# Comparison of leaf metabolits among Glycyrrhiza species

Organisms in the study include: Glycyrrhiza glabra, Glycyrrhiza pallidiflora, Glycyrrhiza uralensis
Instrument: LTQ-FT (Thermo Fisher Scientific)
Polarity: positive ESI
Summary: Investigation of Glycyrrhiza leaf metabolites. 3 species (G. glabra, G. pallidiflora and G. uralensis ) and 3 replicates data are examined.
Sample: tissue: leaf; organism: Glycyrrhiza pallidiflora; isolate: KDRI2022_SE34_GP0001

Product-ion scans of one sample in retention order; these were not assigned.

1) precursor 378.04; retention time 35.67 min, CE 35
productMz <- c(309.97)
intensity <- c(100)

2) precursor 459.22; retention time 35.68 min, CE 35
productMz <- c(415.20, 211.18, 441.23, 297.22, 279.12, 423.19, 440.58, 397.22, 193.23, 373.27, 175.13, 135.10, 334.93, 232.22, 339.20, 327.22)
intensity <- c(100, 65, 50, 34, 23, 17, 10, 9, 9, 9, 7, 5, 5, 5, 5, 4)

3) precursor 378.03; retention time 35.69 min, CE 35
productMz <- c(309.96)
intensity <- c(100)

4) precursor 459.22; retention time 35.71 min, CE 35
productMz <- c(415.26, 211.24, 441.21, 399.04, 423.12, 339.15, 175.16, 297.18, 397.18, 440.61, 357.13, 193.20, 279.30, 201.09, 373.32, 135.21, 232.19)
intensity <- c(100, 60, 47, 19, 14, 13, 13, 11, 8, 8, 7, 7, 7, 6, 6, 6, 5)

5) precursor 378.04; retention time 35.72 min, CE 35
productMz <- c(309.95)
intensity <- c(100)

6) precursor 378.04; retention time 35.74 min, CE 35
productMz <- c(309.98)
intensity <- c(100)

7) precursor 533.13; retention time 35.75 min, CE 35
productMz <- c(285.12, 353.15, 371.15)
intensity <- c(100, 8, 5)

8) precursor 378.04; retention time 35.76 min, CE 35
productMz <- c(309.99)
intensity <- c(100)

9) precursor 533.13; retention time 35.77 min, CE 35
productMz <- c(285.10, 353.14)
intensity <- c(100, 6)

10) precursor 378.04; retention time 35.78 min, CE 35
productMz <- c(309.94)
intensity <- c(100)

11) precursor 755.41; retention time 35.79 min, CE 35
productMz <- c(737.42, 711.40, 575.38, 489.38, 603.06, 723.21, 693.41, 593.30, 585.16, 557.31, 669.36, 491.35, 736.81, 667.28, 507.21, 559.34, 579.27)
intensity <- c(100, 96, 35, 34, 16, 15, 14, 11, 10, 10, 9, 8, 7, 7, 7, 5, 4)

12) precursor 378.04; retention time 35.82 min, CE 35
productMz <- c(309.96)
intensity <- c(100)

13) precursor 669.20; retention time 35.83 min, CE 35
productMz <- c(633.07, 651.14, 625.38, 445.13, 615.11, 531.15, 491.36, 315.11, 597.11, 489.19, 507.19, 555.36, 449.33, 637.43, 548.90, 607.40, 501.12, 579.17)
intensity <- c(100, 99, 45, 25, 24, 13, 10, 10, 10, 10, 10, 8, 8, 7, 7, 6, 6, 6)

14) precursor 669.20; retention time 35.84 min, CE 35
productMz <- c(633.08, 651.12, 615.16, 445.05, 625.29, 531.15, 597.13, 549.00, 555.14, 463.19, 513.15, 427.19, 511.27, 507.41, 489.41)
intensity <- c(100, 93, 20, 18, 12, 10, 9, 9, 8, 6, 5, 5, 5, 4, 4)

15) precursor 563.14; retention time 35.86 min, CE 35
productMz <- c(315.10)
intensity <- c(100)

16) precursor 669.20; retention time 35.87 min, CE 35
productMz <- c(633.04, 651.01, 625.29, 445.14, 597.28, 615.07, 549.04, 531.19, 507.15, 489.20, 511.18, 512.99, 555.18)
intensity <- c(100, 81, 21, 21, 10, 8, 8, 7, 6, 5, 5, 5, 4)

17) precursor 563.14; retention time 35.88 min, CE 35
productMz <- c(315.14)
intensity <- c(100)

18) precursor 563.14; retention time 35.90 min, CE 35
productMz <- c(315.12)
intensity <- c(100)

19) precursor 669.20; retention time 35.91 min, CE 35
productMz <- c(651.07, 633.10, 615.07, 445.15, 625.36, 531.06, 597.19, 511.19, 549.00, 513.06, 555.09, 507.18)
intensity <- c(100, 99, 20, 16, 14, 11, 10, 7, 7, 6, 6, 5)

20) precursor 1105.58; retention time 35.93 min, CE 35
productMz <- c(1061.46, 1086.94, 943.30, 1087.66, 666.37, 1077.42, 1043.41, 667.31, 948.74, 668.41, 925.57, 839.37, 994.45, 1046.51, 929.58, 895.48, 649.68, 896.74)
intensity <- c(100, 29, 23, 22, 17, 17, 16, 16, 15, 14, 12, 10, 10, 10, 9, 8, 8, 8)

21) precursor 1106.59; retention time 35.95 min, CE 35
productMz <- c(1062.23, 1077.49, 1088.23, 863.54, 1078.61, 994.75, 949.69, 749.61, 948.63, 666.48, 925.18, 667.52, 943.87, 1070.42, 929.14, 894.12, 1020.59, 958.90)
intensity <- c(100, 43, 38, 36, 22, 19, 18, 16, 16, 15, 14, 14, 13, 11, 11, 11, 11, 11)

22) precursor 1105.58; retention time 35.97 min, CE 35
productMz <- c(1061.41, 1089.03, 1087.43, 1086.61, 667.46, 943.36, 1089.93, 1077.73, 929.46, 668.57, 925.09, 1011.93, 994.62, 1017.95, 948.73, 487.36, 665.91, 1043.67)
intensity <- c(100, 88, 30, 26, 25, 23, 19, 17, 16, 16, 15, 14, 14, 13, 13, 12, 12, 10)

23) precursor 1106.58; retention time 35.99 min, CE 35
productMz <- c(1062.51, 1088.25, 944.46, 1090.54, 1061.84, 1077.57, 1089.53, 949.79, 864.70, 995.50, 1078.55, 994.32, 858.42, 948.55, 1018.30, 668.42, 798.58, 930.72)
intensity <- c(100, 67, 53, 44, 39, 36, 28, 28, 24, 23, 22, 20, 18, 17, 15, 15, 13, 13)

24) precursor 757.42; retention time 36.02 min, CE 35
productMz <- c(713.34, 491.23, 739.27, 509.28, 695.31, 669.42, 595.27, 593.38, 577.35, 493.34, 447.28, 611.41, 671.52, 581.41, 721.36, 697.26)
intensity <- c(100, 53, 46, 14, 12, 11, 9, 9, 9, 7, 6, 6, 5, 4, 4, 4)

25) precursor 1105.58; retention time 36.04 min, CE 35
productMz <- c(1061.46, 1089.44, 1087.46, 943.31, 667.38, 1073.43, 666.39, 929.35, 668.28, 1060.69, 1076.79, 1043.39, 1086.57, 1077.67, 924.85, 1075.07, 879.10, 1069.57)
intensity <- c(100, 76, 55, 32, 29, 21, 19, 17, 15, 15, 10, 10, 9, 9, 9, 8, 8, 7)

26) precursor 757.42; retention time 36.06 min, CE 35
productMz <- c(713.30, 491.34, 739.31, 509.28, 669.32, 577.28, 671.33, 493.30, 695.36, 593.21, 595.43, 447.31, 712.56)
intensity <- c(100, 47, 43, 22, 13, 12, 10, 8, 7, 7, 7, 6, 5)

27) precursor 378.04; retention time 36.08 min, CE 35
productMz <- c(309.96)
intensity <- c(100)

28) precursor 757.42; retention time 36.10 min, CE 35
productMz <- c(713.33, 509.13, 739.28, 491.35, 669.36, 577.29, 595.28, 671.43, 695.48, 447.25, 581.34)
intensity <- c(100, 48, 43, 28, 14, 13, 8, 7, 6, 5, 4)

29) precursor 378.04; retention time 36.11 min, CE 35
productMz <- c(309.99)
intensity <- c(100)

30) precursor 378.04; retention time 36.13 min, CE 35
productMz <- c(309.95)
intensity <- c(100)

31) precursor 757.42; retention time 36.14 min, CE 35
productMz <- c(509.17, 713.43, 739.28, 491.29, 669.35, 577.19, 695.47, 595.27, 671.23, 712.80)
intensity <- c(100, 88, 40, 30, 13, 9, 7, 6, 6, 4)

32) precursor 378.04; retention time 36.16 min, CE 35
productMz <- c(309.98)
intensity <- c(100)

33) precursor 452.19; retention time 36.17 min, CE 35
productMz <- c(273.09, 434.85, 398.99, 137.13, 417.09)
intensity <- c(100, 12, 7, 4, 4)

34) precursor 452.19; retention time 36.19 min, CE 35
productMz <- c(273.10, 434.86, 399.03, 416.93, 137.18)
intensity <- c(100, 12, 7, 5, 4)

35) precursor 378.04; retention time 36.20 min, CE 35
productMz <- c(309.98)
intensity <- c(100)

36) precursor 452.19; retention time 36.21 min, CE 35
productMz <- c(273.10, 435.09, 399.00, 434.31, 137.02)
intensity <- c(100, 12, 8, 6, 4)

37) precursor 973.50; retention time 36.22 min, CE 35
productMz <- c(929.44, 955.34, 455.36, 473.10, 437.40, 811.45, 841.21, 725.33, 707.37, 797.31, 779.19, 912.89, 810.75, 885.08, 911.54, 799.14, 425.47, 539.23)
intensity <- c(100, 80, 38, 35, 32, 30, 18, 18, 15, 12, 12, 10, 10, 10, 9, 9, 9, 8)

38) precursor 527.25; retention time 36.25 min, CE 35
productMz <- c(509.22, 483.27, 465.41)
intensity <- c(100, 44, 8)

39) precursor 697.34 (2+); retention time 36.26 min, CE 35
productMz <- c(679.40, 653.24, 449.32, 535.18, 678.66, 661.31, 665.12, 431.29, 635.12, 448.67, 499.19, 469.15, 517.33, 611.30, 680.56, 409.06, 497.07, 637.29)
intensity <- c(100, 62, 38, 33, 20, 19, 19, 16, 16, 15, 15, 13, 11, 10, 10, 9, 9, 9)

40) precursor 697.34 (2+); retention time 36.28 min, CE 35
productMz <- c(679.44, 653.39, 678.83, 535.23, 661.24, 665.10, 449.28, 680.52, 736.23, 635.41, 521.30, 516.77, 469.33, 637.38, 585.41, 564.07, 301.27, 517.64)
intensity <- c(100, 76, 54, 40, 33, 26, 23, 16, 15, 14, 12, 11, 10, 10, 10, 9, 9, 9)

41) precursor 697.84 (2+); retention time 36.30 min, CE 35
productMz <- c(679.36, 653.33, 681.37, 654.37, 535.28, 680.38, 449.28, 635.30, 517.48, 525.34, 431.22, 450.34, 585.20, 518.42, 536.29, 499.58, 469.23, 521.31)
intensity <- c(100, 34, 30, 28, 25, 20, 19, 16, 14, 14, 12, 11, 11, 11, 9, 8, 7, 7)

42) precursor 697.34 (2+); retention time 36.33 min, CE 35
productMz <- c(679.32, 653.29, 535.24, 665.21, 449.30, 585.38, 678.68, 517.35, 680.57, 661.31, 521.01, 553.48, 469.25, 431.01, 635.40, 655.11, 664.14, 596.36)
intensity <- c(100, 57, 34, 18, 16, 15, 14, 12, 11, 10, 10, 9, 9, 6, 6, 6, 5, 5)

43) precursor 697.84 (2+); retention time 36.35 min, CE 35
productMz <- c(679.31, 653.40, 681.30, 680.30, 536.20, 535.25, 654.48, 665.20, 517.37, 585.19, 449.23, 666.27, 469.22, 637.33, 542.18, 450.19, 636.25, 499.20)
intensity <- c(100, 79, 46, 46, 30, 23, 20, 19, 17, 17, 16, 14, 14, 11, 9, 9, 8, 8)

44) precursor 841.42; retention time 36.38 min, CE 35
productMz <- c(823.34, 575.39, 797.50, 779.40, 822.71, 753.42, 679.28, 796.75, 557.33, 642.38, 467.19, 615.38, 484.29, 601.25, 809.24, 755.40, 502.39, 485.41)
intensity <- c(100, 78, 65, 33, 31, 23, 20, 18, 17, 17, 16, 16, 14, 13, 10, 10, 9, 9)

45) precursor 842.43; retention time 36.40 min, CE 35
productMz <- c(824.54, 798.40, 576.12, 797.71, 823.89, 780.44, 557.28, 468.24, 679.39, 594.26, 810.09, 558.47, 680.40, 602.26, 614.37, 615.32, 695.79, 616.24)
intensity <- c(100, 88, 80, 49, 45, 43, 39, 30, 25, 24, 23, 22, 21, 19, 19, 16, 15, 14)

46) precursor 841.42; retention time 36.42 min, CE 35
productMz <- c(823.27, 575.38, 797.49, 467.31, 449.38, 779.27, 679.45, 557.41, 753.46, 796.88, 485.18, 643.11, 601.15, 755.41, 625.22, 615.28, 805.37, 809.27)
intensity <- c(100, 63, 57, 34, 32, 27, 19, 16, 16, 15, 13, 12, 11, 11, 11, 9, 9, 9)

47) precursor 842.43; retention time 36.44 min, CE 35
productMz <- c(824.38, 576.34, 557.30, 823.49, 798.40, 575.33, 449.36, 467.13, 780.32, 468.14, 626.40, 680.27, 450.44, 797.67, 779.33, 825.33, 625.55, 615.43)
intensity <- c(100, 64, 56, 55, 54, 43, 39, 38, 37, 36, 31, 28, 27, 26, 23, 20, 19, 16)

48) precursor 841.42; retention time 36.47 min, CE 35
productMz <- c(823.42, 575.39, 797.47, 467.30, 449.38, 625.43, 822.69, 779.41, 557.23, 796.86, 679.28, 643.28, 753.29, 485.29, 642.39, 593.39, 661.27, 809.20)
intensity <- c(100, 89, 80, 68, 65, 35, 32, 31, 29, 29, 25, 23, 21, 19, 19, 15, 13, 11)

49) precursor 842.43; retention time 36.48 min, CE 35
productMz <- c(798.30, 576.31, 824.46, 557.23, 680.26, 823.79, 468.37, 780.32, 575.33, 754.48, 558.34, 450.30, 666.35, 810.76, 801.52, 626.21, 787.86, 819.76)
intensity <- c(100, 85, 78, 39, 39, 35, 31, 28, 25, 23, 23, 20, 17, 14, 13, 13, 12, 12)

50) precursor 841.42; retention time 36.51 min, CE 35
productMz <- c(823.14, 467.31, 575.30, 797.33, 449.30, 625.21, 643.18, 779.30, 753.37, 557.31, 485.29, 679.38, 678.62, 796.48, 437.28, 431.35, 484.59, 808.50)
intensity <- c(100, 67, 63, 59, 51, 41, 27, 21, 18, 18, 16, 15, 14, 14, 13, 10, 10, 9)

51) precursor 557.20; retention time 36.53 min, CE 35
productMz <- c(395.16, 377.30)
intensity <- c(100, 6)

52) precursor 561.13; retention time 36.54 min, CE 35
productMz <- c(313.08)
intensity <- c(100)

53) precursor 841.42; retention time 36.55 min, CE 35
productMz <- c(823.31, 797.34, 575.26, 779.35, 467.17, 449.25, 625.32, 753.50, 679.32, 601.32, 557.41, 643.19, 755.41, 531.33, 593.44, 661.36, 615.40, 485.04)
intensity <- c(100, 82, 50, 37, 28, 20, 18, 17, 16, 13, 13, 11, 11, 11, 10, 10, 9, 8)

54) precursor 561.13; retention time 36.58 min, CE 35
productMz <- c(313.10)
intensity <- c(100)

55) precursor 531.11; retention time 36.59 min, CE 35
productMz <- c(283.07)
intensity <- c(100)

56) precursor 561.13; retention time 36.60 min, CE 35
productMz <- c(313.14)
intensity <- c(100)

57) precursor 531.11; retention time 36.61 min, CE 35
productMz <- c(283.08)
intensity <- c(100)

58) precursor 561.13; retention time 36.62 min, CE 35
productMz <- c(313.13)
intensity <- c(100)

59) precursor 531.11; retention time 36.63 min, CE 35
productMz <- c(283.11)
intensity <- c(100)

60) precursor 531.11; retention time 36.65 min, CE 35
productMz <- c(283.11)
intensity <- c(100)
